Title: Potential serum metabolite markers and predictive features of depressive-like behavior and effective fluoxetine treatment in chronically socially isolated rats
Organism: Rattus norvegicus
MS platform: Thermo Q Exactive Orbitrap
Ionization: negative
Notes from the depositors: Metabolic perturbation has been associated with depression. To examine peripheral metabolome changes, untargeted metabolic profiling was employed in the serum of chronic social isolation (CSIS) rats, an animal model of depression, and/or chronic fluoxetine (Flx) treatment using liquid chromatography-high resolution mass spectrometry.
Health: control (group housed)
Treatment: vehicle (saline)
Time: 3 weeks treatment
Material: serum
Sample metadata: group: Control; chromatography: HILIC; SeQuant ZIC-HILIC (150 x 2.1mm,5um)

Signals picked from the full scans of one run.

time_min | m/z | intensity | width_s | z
15.50 | 197.9638 | 3.2e4 | 96 | -
15.50 | 270.9922 | 3.2e4 | 66 | -
15.50 | 92.9286 | 2.4e4 | 102 | -
15.50 | 197.0228 | 1.2e4 | 109 | -
15.50 | 164.8919 | 1.1e4 | 40 | -
15.50 | 77.0156 | 1.1e4 | 16 | -
15.50 | 580.7801 | 1.0e4 | 50 | -
15.56 | 132.8691 | 4.3e5 | 33 | -
15.56 | 128.9343 | 2.8e5 | 60 | 1
15.56 | 160.8430 | 2.0e5 | 26 | -
15.56 | 286.1885 | 6.2e4 | 13 | -
15.56 | 284.1616 | 2.4e4 | 30 | -
15.56 | 180.9005 | 2.1e4 | 112 | -
15.56 | 342.9572 | 9.4e3 | 89 | -
15.56 | 334.8797 | 8.9e3 | 102 | -
15.61 | 191.9293 | 1.3e4 | 43 | -
15.61 | 232.9757 | 1.3e4 | 26 | -
15.67 | 244.1303 | 5.1e4 | 20 | -
15.67 | 211.9140 | 2.4e4 | 99 | -
15.72 | 75.0090 | 4.1e5 | 53 | -
15.72 | 96.9609 | 4.1e5 | 10 | -
15.72 | 302.1470 | 8.6e4 | 13 | -
15.72 | 144.9605 | 3.8e4 | 112 | -
15.78 | 172.1101 | 2.2e5 | 13 | 1
15.78 | 186.1256 | 1.9e5 | 13 | -
15.78 | 86.0002 | 1.5e5 | 13 | -
15.78 | 71.0139 | 1.3e5 | 40 | -
15.78 | 178.9212 | 7.6e4 | 40 | -
15.78 | 145.0994 | 5.5e4 | 20 | -
15.78 | 126.8823 | 4.7e4 | 76 | -
15.78 | 170.8718 | 4.3e4 | 76 | -
15.78 | 214.8977 | 4.1e4 | 23 | -
15.78 | 128.8794 | 3.7e4 | 40 | -
15.78 | 170.8342 | 3.4e4 | 17 | -
15.78 | 216.8945 | 3.0e4 | 33 | -
15.78 | 172.8687 | 3.0e4 | 73 | -
15.78 | 180.9183 | 2.6e4 | 40 | -
15.78 | 241.9164 | 2.0e4 | 20 | -
15.78 | 240.9112 | 1.3e4 | 40 | -
15.78 | 115.0221 | 1.2e4 | 129 | -
15.83 | 187.8618 | 4.8e5 | 13 | -
15.83 | 189.8589 | 2.8e5 | 13 | -
15.83 | 98.9568 | 1.4e5 | 17 | -
15.83 | 159.8797 | 1.3e5 | 13 | -
15.83 | 216.9098 | 1.0e5 | 10 | -
15.83 | 141.8692 | 9.9e4 | 13 | -
15.83 | 164.9484 | 7.6e4 | 17 | -
15.83 | 161.8768 | 7.2e4 | 13 | -
15.83 | 214.8806 | 6.9e4 | 10 | -
15.83 | 194.9285 | 6.6e4 | 10 | -
15.83 | 143.8662 | 6.3e4 | 13 | -
15.83 | 158.8478 | 6.3e4 | 13 | -
15.83 | 201.1252 | 5.6e4 | 13 | -
15.83 | 191.8559 | 4.3e4 | 20 | -
15.83 | 183.8491 | 3.5e4 | 13 | -
15.83 | 196.8855 | 3.1e4 | 20 | -
15.83 | 166.8341 | 3.1e4 | 17 | -
15.83 | 185.8665 | 2.9e4 | 20 | -
15.83 | 164.9359 | 2.8e4 | 13 | -
15.83 | 98.9651 | 2.8e4 | 10 | -
15.83 | 161.8436 | 2.8e4 | 23 | -
15.83 | 97.9604 | 2.8e4 | 13 | -
15.83 | 152.8961 | 2.5e4 | 13 | -
15.83 | 168.8372 | 2.3e4 | 13 | -
15.83 | 185.8460 | 2.3e4 | 20 | -
15.83 | 208.9744 | 2.1e4 | 23 | -
15.83 | 122.8956 | 1.9e4 | 13 | -
15.83 | 154.9199 | 1.9e4 | 13 | -
15.83 | 260.8732 | 1.9e4 | 13 | -
15.83 | 125.8744 | 1.6e4 | 13 | -
15.83 | 136.9413 | 1.6e4 | 13 | -
15.83 | 232.9230 | 1.6e4 | 13 | -
15.83 | 197.8905 | 1.5e4 | 40 | -
15.83 | 181.9387 | 1.5e4 | 17 | -
15.83 | 121.0723 | 8.6e3 | 122 | -
15.83 | 299.9189 | 8.2e3 | 30 | -
15.89 | 231.9319 | 2.3e5 | 46 | -
15.89 | 91.0293 | 2.2e5 | 10 | -
15.89 | 203.1045 | 6.8e4 | 13 | -
15.89 | 186.9302 | 2.8e4 | 17 | -
15.89 | 232.9319 | 1.8e4 | 135 | -
15.89 | 254.9172 | 1.7e4 | 17 | -
15.89 | 264.8722 | 1.6e4 | 13 | -
15.89 | 130.9588 | 1.3e4 | 26 | -
15.89 | 233.9304 | 1.3e4 | 30 | -
15.94 | 187.1208 | 3.4e5 | 20 | 1
15.94 | 116.9085 | 1.8e5 | 36 | -
15.94 | 274.1408 | 1.3e5 | 13 | -
15.94 | 89.0176 | 3.0e4 | 23 | -
15.94 | 296.1225 | 1.0e4 | 13 | -
15.94 | 255.1076 | 1.0e4 | 20 | -
16.00 | 75.0090 | 3.9e5 | 10 | -
16.00 | 86.0002 | 1.5e5 | 23 | -
16.00 | 217.0302 | 2.1e4 | 112 | -
16.00 | 89.0398 | 1.3e4 | 36 | -
16.05 | 77.0154 | 1.7e4 | 13 | -
16.05 | 148.9198 | 1.5e4 | 36 | -
16.05 | 99.9267 | 1.2e4 | 53 | -
16.05 | 136.0522 | 9.1e3 | 102 | -
16.11 | 126.9372 | 4.5e5 | 30 | -
16.11 | 137.0367 | 2.0e5 | 10 | -
16.11 | 154.0543 | 9.0e4 | 13 | -
16.11 | 274.0114 | 7.7e4 | 20 | -
16.11 | 154.0520 | 6.6e4 | 10 | -
16.11 | 178.0518 | 4.0e4 | 321 | -
16.11 | 252.0297 | 2.7e4 | 13 | -
16.11 | 154.0870 | 2.6e4 | 13 | -
16.11 | 317.9631 | 2.2e4 | 13 | -
16.11 | 152.0363 | 1.2e4 | 49 | -
16.11 | 162.0206 | 1.0e4 | 208 | -
16.16 | 331.1136 | 5.3e5 | 13 | 1
16.16 | 162.0711 | 4.0e5 | 13 | -
16.16 | 318.1428 | 3.8e5 | 13 | -
16.16 | 222.0501 | 3.8e5 | 20 | 1
16.16 | 129.0571 | 3.0e5 | 23 | -
16.16 | 135.0312 | 2.7e5 | 46 | -
16.16 | 217.0582 | 2.1e5 | 16 | -
16.16 | 118.0817 | 1.9e5 | 13 | -
16.16 | 162.0773 | 1.9e5 | 13 | -
16.16 | 253.9872 | 1.9e5 | 17 | 1
16.16 | 340.1248 | 1.7e5 | 13 | -
16.16 | 136.0528 | 1.7e5 | 13 | -
16.16 | 118.0425 | 1.5e5 | 13 | -
16.16 | 71.0139 | 1.2e5 | 33 | -
16.16 | 93.0466 | 1.2e5 | 13 | -
16.16 | 131.0726 | 1.1e5 | 570 | 1
16.16 | 147.0312 | 1.0e5 | 17 | -
16.16 | 145.0517 | 9.4e4 | 43 | -
16.16 | 133.0155 | 8.8e4 | 17 | -
16.16 | 231.0611 | 6.9e4 | 16 | -
16.16 | 268.0550 | 6.7e4 | 13 | -
16.16 | 108.0580 | 6.4e4 | 13 | -
16.16 | 294.9900 | 6.2e4 | 13 | -
16.16 | 190.0397 | 5.7e4 | 13 | -
16.16 | 363.0510 | 5.2e4 | 13 | -
16.16 | 282.0051 | 5.1e4 | 13 | -
16.16 | 109.0421 | 4.8e4 | 17 | -
16.16 | 209.9978 | 4.2e4 | 16 | -
16.16 | 284.0025 | 4.1e4 | 13 | -
16.16 | 100.0576 | 4.0e4 | 13 | -
16.16 | 165.0787 | 4.0e4 | 13 | -
16.16 | 508.1647 | 3.8e4 | 13 | -
16.16 | 81.0462 | 3.2e4 | 13 | -
16.16 | 262.9981 | 3.2e4 | 16 | -
16.16 | 244.0940 | 3.2e4 | 13 | -
16.16 | 315.9665 | 3.1e4 | 13 | -
16.16 | 379.0506 | 2.7e4 | 13 | -
16.16 | 216.1356 | 2.5e4 | 20 | -
16.16 | 290.0368 | 2.3e4 | 23 | -
16.16 | 84.9436 | 2.0e4 | 46 | -
16.16 | 103.0047 | 1.9e4 | 26 | -
16.16 | 284.0199 | 1.9e4 | 13 | -
16.16 | 230.9972 | 1.8e4 | 59 | -
16.16 | 166.0157 | 1.8e4 | 23 | -
16.16 | 176.0451 | 1.7e4 | 16 | -
16.16 | 145.0881 | 1.7e4 | 182 | -
16.16 | 221.0320 | 1.7e4 | 16 | -
16.16 | 372.0618 | 1.7e4 | 13 | -
16.16 | 451.0628 | 1.6e4 | 13 | -
16.16 | 214.0184 | 1.6e4 | 23 | -
16.16 | 362.8752 | 1.6e4 | 198 | -
16.16 | 171.0671 | 1.6e4 | 26 | -
16.16 | 192.0367 | 1.6e4 | 16 | -
16.16 | 389.0726 | 1.5e4 | 13 | -
16.16 | 161.0231 | 1.3e4 | 46 | -
16.16 | 299.9924 | 1.1e4 | 13 | -
16.16 | 399.0281 | 1.1e4 | 16 | -
16.16 | 236.1058 | 1.0e4 | 63 | -
16.16 | 272.0887 | 1.0e4 | 46 | -
16.16 | 221.1551 | 1.0e4 | 20 | -
16.22 | 212.0214 | 5.5e4 | 23 | -
16.22 | 129.0207 | 4.5e4 | 66 | -
16.22 | 399.1010 | 4.5e4 | 16 | -
16.22 | 226.0699 | 2.8e4 | 13 | -
16.22 | 185.1188 | 1.7e4 | 43 | -
16.22 | 408.1120 | 1.5e4 | 20 | -
16.22 | 385.0332 | 1.1e4 | 16 | -
16.22 | 147.9404 | 1.1e4 | 69 | -
16.22 | 72.0089 | 9.7e3 | 23 | -
16.22 | 78.9191 | 9.5e3 | 182 | -
16.22 | 175.9606 | 8.4e3 | 23 | -
16.27 | 239.0401 | 1.1e5 | 26 | -
16.27 | 115.0162 | 2.7e4 | 796 | -
16.27 | 248.0511 | 2.7e4 | 20 | -
16.27 | 243.9581 | 2.0e4 | 26 | -
16.27 | 321.9742 | 1.4e4 | 16 | -
16.33 | 89.0223 | 3.1e5 | 73 | -
16.33 | 86.0002 | 1.5e5 | 26 | -
16.33 | 146.9672 | 1.5e5 | 13 | -
16.33 | 266.0757 | 5.4e4 | 20 | -
16.33 | 126.0209 | 3.7e4 | 43 | -
16.33 | 69.0094 | 1.5e4 | 305 | -
16.33 | 127.0043 | 1.0e4 | 89 | -
16.33 | 229.9374 | 8.3e3 | 36 | -
16.38 | 132.8691 | 1.3e5 | 20 | -
16.38 | 134.8665 | 7.3e4 | 10 | -
16.38 | 336.8587 | 4.3e4 | 69 | -
16.38 | 350.1555 | 2.3e4 | 20 | -
16.44 | 201.0387 | 2.5e5 | 30 | 1
16.44 | 285.1179 | 5.1e4 | 20 | -
